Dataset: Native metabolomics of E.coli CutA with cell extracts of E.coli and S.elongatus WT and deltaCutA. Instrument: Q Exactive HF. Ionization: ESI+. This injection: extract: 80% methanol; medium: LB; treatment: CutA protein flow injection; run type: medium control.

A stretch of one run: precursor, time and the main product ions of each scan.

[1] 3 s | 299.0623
- Major [above 10% of base peak]: 54.0463 91.0578 148.1535 162.1837 224.2619 224.2827 268.9969 285.0292 299.0622

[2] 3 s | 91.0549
- Minor [below 10%]: 64.0190 65.0141 73.0476
- Major [above 10% of base peak]: 65.0394 91.0548

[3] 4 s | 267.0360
- Minor [below 10%]: 141.1474 211.0256 227.9251 247.0141
- Major [above 10% of base peak]: 73.0476 91.0581 229.0018 252.9842 265.0207 267.0327

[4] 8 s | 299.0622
- Major [above 10% of base peak]: 73.0473 91.0580 144.1194 220.0090 268.9959 285.0287 299.0622

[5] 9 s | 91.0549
- Minor [below 10%]: 64.0190 73.0473 86.9062
- Major [above 10% of base peak]: 65.0394 91.0548

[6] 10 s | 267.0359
- Minor [below 10%]: 84.0441 186.9077
- Major [above 10% of base peak]: 73.0475 91.0580 229.0017 247.0126 252.9831 265.0206 267.0327

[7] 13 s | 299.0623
- Minor [below 10%]: 112.1477
- Major [above 10% of base peak]: 73.0478 91.0580 93.0549 220.0053 268.9976 285.0283 294.8410 299.0612

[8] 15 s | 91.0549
- Minor [below 10%]: 64.0190 73.0477
- Major [above 10% of base peak]: 65.0394 91.0548

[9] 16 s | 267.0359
- Minor [below 10%]: 224.9104 247.0128
- Major [above 10% of base peak]: 73.0475 91.0581 223.0835 225.0429 227.0225 229.0016 252.9836 265.0212 267.0321

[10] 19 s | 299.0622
- Major [above 10% of base peak]: 73.0476 91.0577 93.0546 224.8353 268.9975 285.0285 299.0621

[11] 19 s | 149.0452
- Major [above 10% of base peak]: 73.0474 75.0269 91.0581 93.0368 93.0545 115.9704 121.0286 121.0388 121.0665 131.0323 149.0447

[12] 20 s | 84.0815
- Minor [below 10%]: 56.9656
- Major [above 10% of base peak]: 55.0551 56.0503 84.0815

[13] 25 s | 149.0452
- Major [above 10% of base peak]: 73.0473 75.0269 91.0583 93.0370 116.9672 121.0290 143.9770 149.0457

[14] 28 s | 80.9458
- Minor [below 10%]: 54.0345 63.9429 66.0472 80.9456
- Major [above 10% of base peak]: 53.0395 56.9655 79.0549

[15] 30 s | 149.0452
- Major [above 10% of base peak]: 73.0474 75.0269 91.0582 93.0371 115.9696 121.0286 121.0649 149.0455

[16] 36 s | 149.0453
- Major [above 10% of base peak]: 68.0671 72.0187 72.9381 73.0476 75.0271 91.0580 93.0372 93.0705 121.0287 125.9170 149.0451

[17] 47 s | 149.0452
- Major [above 10% of base peak]: 73.0477 75.0271 91.0581 93.0374 121.0288 121.0657 138.9867 149.0459

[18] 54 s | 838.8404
- Minor [below 10%]: 294.9393 430.9140
- Major [above 10% of base peak]: 90.9773 158.9644 226.9519 362.9267

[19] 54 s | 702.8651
- Minor [below 10%]: 186.9127 302.8292 314.8562 322.8879 362.9263
- Major [above 10% of base peak]: 80.9485 90.9773 158.9644 226.9519 244.8711 246.8683 254.8989 304.8273 312.8581

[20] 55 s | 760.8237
- Minor [below 10%]: 98.9195 314.8544 322.8843
- Major [above 10% of base peak]: 80.9485 90.9773 158.9646 216.9233 226.9521 244.8709 246.8667 302.8298 304.8284 312.8575 352.8992

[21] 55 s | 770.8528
- Major [above 10% of base peak]: 80.9486 82.9455 90.9774 96.9224 206.8941 216.9233 226.9514 244.8713 246.8682 254.8992 256.8208 302.8295 304.8264 312.8579

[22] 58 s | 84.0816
- Major [above 10% of base peak]: 55.0551 56.0503 84.0815

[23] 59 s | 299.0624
- Minor [below 10%]: 73.0476 91.0576 164.9303 182.9025 189.2261 192.7821 199.7696 220.8971 266.9997 281.0527
- Major [above 10% of base peak]: 180.9044 283.0296 285.0302 299.0622

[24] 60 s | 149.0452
- Major [above 10% of base peak]: 73.0475 75.0267 91.0583 93.0370 121.0285 133.0152 140.9975 149.0450

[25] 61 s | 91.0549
- Minor [below 10%]: 80.9519
- Major [above 10% of base peak]: 65.0393 73.0473 91.0542

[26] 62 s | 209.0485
- Major [above 10% of base peak]: 53.9912 90.3073 113.5019 209.0482

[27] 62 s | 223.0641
- Minor [below 10%]: 57.9964 62.9825 73.0475 79.0342 98.9841 199.9572 203.7958 205.9955 207.0339 209.0123
- Major [above 10% of base peak]: 91.0578 164.9303 223.0637

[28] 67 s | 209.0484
- Major [above 10% of base peak]: 90.9035 93.9674 209.0486

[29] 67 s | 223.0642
- Minor [below 10%]: 62.9824 73.0475 91.0582 159.0633 207.0324 209.0126
- Major [above 10% of base peak]: 164.9304 223.0640

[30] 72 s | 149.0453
- Major [above 10% of base peak]: 73.0475 75.0270 91.0583 93.0371 93.0705 107.9070 121.0292 125.9170 143.9276 149.0451

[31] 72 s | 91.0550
- Minor [below 10%]: 71.9655 80.9494
- Major [above 10% of base peak]: 65.0394 73.0475 91.0543

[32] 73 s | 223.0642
- Minor [below 10%]: 62.9826 91.0577 192.9822
- Major [above 10% of base peak]: 164.9304 207.0329 209.0126 223.0639

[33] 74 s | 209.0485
- Major [above 10% of base peak]: 51.6436 54.0079 71.6140 83.1622 121.7657 203.9378

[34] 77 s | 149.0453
- Major [above 10% of base peak]: 53.9516 72.9378 73.0476 75.0270 91.0583 93.0371 107.9068 111.8945 113.9644 121.0289 125.9170 131.0325 143.9275 149.0449

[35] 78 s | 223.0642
- Minor [below 10%]: 73.0473 91.0579 207.0342 209.0127
- Major [above 10% of base peak]: 164.9305 223.0640

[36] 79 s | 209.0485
- Major [above 10% of base peak]: 80.9485 82.9453 195.9131 203.9376

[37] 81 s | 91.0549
- Minor [below 10%]: 57.9354 72.9378 73.0474
- Major [above 10% of base peak]: 65.0396 88.0048 89.0023 91.0543

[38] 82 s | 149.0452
- Major [above 10% of base peak]: 72.9377 73.0475 75.0270 91.0582 93.0373 107.9066 109.1449 113.9641 121.0289 125.9168 133.0145 143.9276 149.0447

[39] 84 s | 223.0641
- Minor [below 10%]: 58.8880
- Major [above 10% of base peak]: 73.0475 91.0579 164.9304 207.0337 209.0126 223.0640

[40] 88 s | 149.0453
- Major [above 10% of base peak]: 50.0758 69.0747 72.9378 73.0475 75.0269 91.0582 93.0369 107.9064 121.0287 121.0650 125.9168 131.9739 143.9270 149.0448

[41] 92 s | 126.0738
- Minor [below 10%]: 56.9657 70.0658 79.0215 87.0107 102.9489 120.9820
- Major [above 10% of base peak]: 75.0269 77.0424 84.9603 93.0371 102.9704 103.0578

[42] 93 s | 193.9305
- Major [above 10% of base peak]: 58.0659 135.0443 170.9148 188.9251 193.9307

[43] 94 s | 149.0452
- Major [above 10% of base peak]: 72.9380 73.0477 75.0267 78.9838 79.0104 82.0369 91.0582 93.0373 107.9066 119.8654 121.0292 125.9173 143.9278 149.0453

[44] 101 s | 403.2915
- Minor [below 10%]: 59.9655 79.0260 174.8992
- Major [above 10% of base peak]: 74.0972 303.3292

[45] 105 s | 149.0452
- Major [above 10% of base peak]: 73.0476 74.9521 75.0267 85.0905 91.0582 93.0372 93.0703 107.9064 121.0288 121.0387 125.9172 131.9746 143.9275 149.0447

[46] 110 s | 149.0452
- Major [above 10% of base peak]: 73.0474 75.0269 82.9243 91.0580 91.0886 93.0369 107.9065 115.1476 121.0283 125.9168 136.8775 143.9274 149.0451

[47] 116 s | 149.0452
- Major [above 10% of base peak]: 54.0240 73.0475 75.0272 91.0581 93.0373 107.9066 117.1082 121.0287 125.9175 143.9278 149.0451

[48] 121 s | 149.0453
- Major [above 10% of base peak]: 65.0393 73.0474 75.0266 91.0582 93.0370 107.9064 121.0287 121.0389 121.8438 125.9168 143.9270 149.0453

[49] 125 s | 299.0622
- Minor [below 10%]: 73.0474 91.0580 256.8991 266.9998 279.8014 281.0527 285.0275
- Major [above 10% of base peak]: 220.0018 283.0295 299.0621

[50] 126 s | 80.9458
- Minor [below 10%]: 56.9842 62.9905 63.0917 80.9459
- Major [above 10% of base peak]: 53.0394 56.9655 79.0549

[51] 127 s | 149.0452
- Major [above 10% of base peak]: 73.0475 75.0269 91.0580 93.0373 107.9066 115.9703 116.9660 121.0290 125.9171 143.9269 149.0450

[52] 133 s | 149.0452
- Major [above 10% of base peak]: 65.0396 73.0478 75.0266 91.0582 93.0373 107.9070 115.9704 116.0524 121.0293 131.0317 149.0451

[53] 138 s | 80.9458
- Minor [below 10%]: 63.9429
- Major [above 10% of base peak]: 53.0393 56.9655 79.0549

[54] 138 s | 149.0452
- Major [above 10% of base peak]: 73.0476 75.0269 91.0581 93.0372 105.0058 107.9067 121.0285 143.9278 149.0452

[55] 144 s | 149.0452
- Major [above 10% of base peak]: 52.9429 73.0475 75.0269 91.0580 93.0371 99.9152 107.9065 121.0290 121.0654 149.0449

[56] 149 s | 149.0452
- Major [above 10% of base peak]: 73.0475 75.0270 75.0587 84.0035 91.0582 93.0368 103.0726 107.9059 121.0286 125.9162 143.9278 149.0448

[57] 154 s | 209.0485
- Minor [below 10%]: 157.8576 199.1410 209.0472
- Major [above 10% of base peak]: 185.9276 203.9385

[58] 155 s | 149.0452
- Major [above 10% of base peak]: 73.0476 75.0268 91.0580 93.0372 107.9068 115.9704 121.0294 121.0651 130.0189 149.0451

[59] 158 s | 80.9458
- Minor [below 10%]: 54.0347
- Major [above 10% of base peak]: 53.0395 56.9658 79.0549

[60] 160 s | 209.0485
- Minor [below 10%]: 127.8410 150.8192
- Major [above 10% of base peak]: 185.9274 203.9385

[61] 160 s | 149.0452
- Major [above 10% of base peak]: 73.0472 75.0270 91.0580 93.0369 105.0339 107.9067 115.9701 121.0287 121.0649 143.9289 149.0449

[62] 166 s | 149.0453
- Major [above 10% of base peak]: 73.0476 75.0268 91.0582 93.0372 107.9069 121.0285 121.0651 125.9172 149.0449

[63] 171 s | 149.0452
- Major [above 10% of base peak]: 73.0474 75.0266 91.0582 93.0368 107.9069 121.0286 140.9799 149.0445

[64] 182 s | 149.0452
- Major [above 10% of base peak]: 73.0475 75.0270 91.0581 93.0371 121.0287 143.9280 149.0452

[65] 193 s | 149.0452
- Major [above 10% of base peak]: 73.0474 75.0267 91.0580 93.0368 115.9702 121.0290 121.0394 149.0448

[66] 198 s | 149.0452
- Major [above 10% of base peak]: 65.0393 73.0478 75.0270 91.0579 93.0370 107.9063 121.0288 149.0451

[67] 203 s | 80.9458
- Major [above 10% of base peak]: 53.0393 56.9656 79.0549

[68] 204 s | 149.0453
- Major [above 10% of base peak]: 68.0877 73.0475 75.0268 91.0583 93.0371 121.0287 149.0451

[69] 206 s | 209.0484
- Minor [below 10%]: 58.0457 122.0711 143.1413
- Major [above 10% of base peak]: 185.9278 203.9386

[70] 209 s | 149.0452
- Major [above 10% of base peak]: 73.0474 75.0268 91.0581 93.0378 95.0404 121.0286 121.0390 149.0451

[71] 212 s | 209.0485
- Minor [below 10%]: 107.9929 124.0600 158.8981 209.0497
- Major [above 10% of base peak]: 185.9284 203.9387

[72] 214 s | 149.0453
- Major [above 10% of base peak]: 73.0476 75.0268 85.0391 91.0579 93.0371 121.0287 131.0320 149.0451

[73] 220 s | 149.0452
- Major [above 10% of base peak]: 65.0394 73.0474 73.0865 75.0269 91.0580 93.0373 100.8957 107.9063 121.0290 143.9286 149.0450

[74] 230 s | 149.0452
- Major [above 10% of base peak]: 65.0391 73.0473 75.0266 91.0580 93.0368 121.0285 149.0451

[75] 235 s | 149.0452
- Major [above 10% of base peak]: 65.0392 73.0474 75.0268 76.9464 89.0426 91.0579 93.0371 107.9059 115.9701 121.0288 121.0386 149.0450

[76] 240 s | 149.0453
- Major [above 10% of base peak]: 73.0476 75.0269 91.0582 93.0373 115.9709 121.0289 121.0393 131.0329 149.0456

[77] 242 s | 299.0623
- Minor [below 10%]: 91.0578 124.8724 151.0092 285.0288
- Major [above 10% of base peak]: 220.0155 283.0287 299.0620

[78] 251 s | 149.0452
- Major [above 10% of base peak]: 73.0474 75.0268 91.0581 93.0371 121.0290 149.0452

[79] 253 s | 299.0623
- Minor [below 10%]: 73.0475 91.0579 106.9952 224.7819 226.9623 285.0308
- Major [above 10% of base peak]: 283.0312 299.0625

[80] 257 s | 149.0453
- Major [above 10% of base peak]: 73.0474 75.0269 83.0305 91.0583 93.0370 121.0289 149.0447

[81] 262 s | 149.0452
- Major [above 10% of base peak]: 73.0476 75.0271 91.0584 93.0373 121.0288 149.0448

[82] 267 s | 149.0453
- Major [above 10% of base peak]: 73.0474 75.0267 91.0580 93.0370 121.0293 121.0383 143.0911 149.0446

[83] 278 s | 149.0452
- Major [above 10% of base peak]: 65.0390 73.0475 91.0580 93.0374 109.8875 111.1291 121.0291 149.0452

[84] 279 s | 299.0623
- Minor [below 10%]: 66.9012 95.9526 96.9396 136.1496 266.9966 268.9969 285.0306
- Major [above 10% of base peak]: 223.1970 283.0314 299.0623

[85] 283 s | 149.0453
- Major [above 10% of base peak]: 65.0395 73.0475 75.0271 91.0583 93.0373 121.0291 121.0383 149.0450

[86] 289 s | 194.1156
- Minor [below 10%]: 64.9026
- Major [above 10% of base peak]: 58.0660 135.0442 141.9707 188.9237 194.1172

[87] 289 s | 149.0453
- Major [above 10% of base peak]: 69.9890 73.0474 75.0267 91.0581 93.0371 121.0284 149.0445

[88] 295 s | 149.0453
- Major [above 10% of base peak]: 65.0394 73.0473 75.0267 91.0581 91.0632 93.0369 121.0285 149.0449

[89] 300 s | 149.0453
- Major [above 10% of base peak]: 53.9364 55.9334 56.9729 73.0475 75.0272 91.0583 93.0372 121.0289 121.0394 143.8492 149.0451

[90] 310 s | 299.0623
- Minor [below 10%]: 266.9973 281.0526 285.0287
- Major [above 10% of base peak]: 283.0297 299.0621

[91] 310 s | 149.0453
- Major [above 10% of base peak]: 65.0395 66.0331 73.0474 75.0270 91.0582 93.0371 108.8650 115.9709 121.0288 149.0450
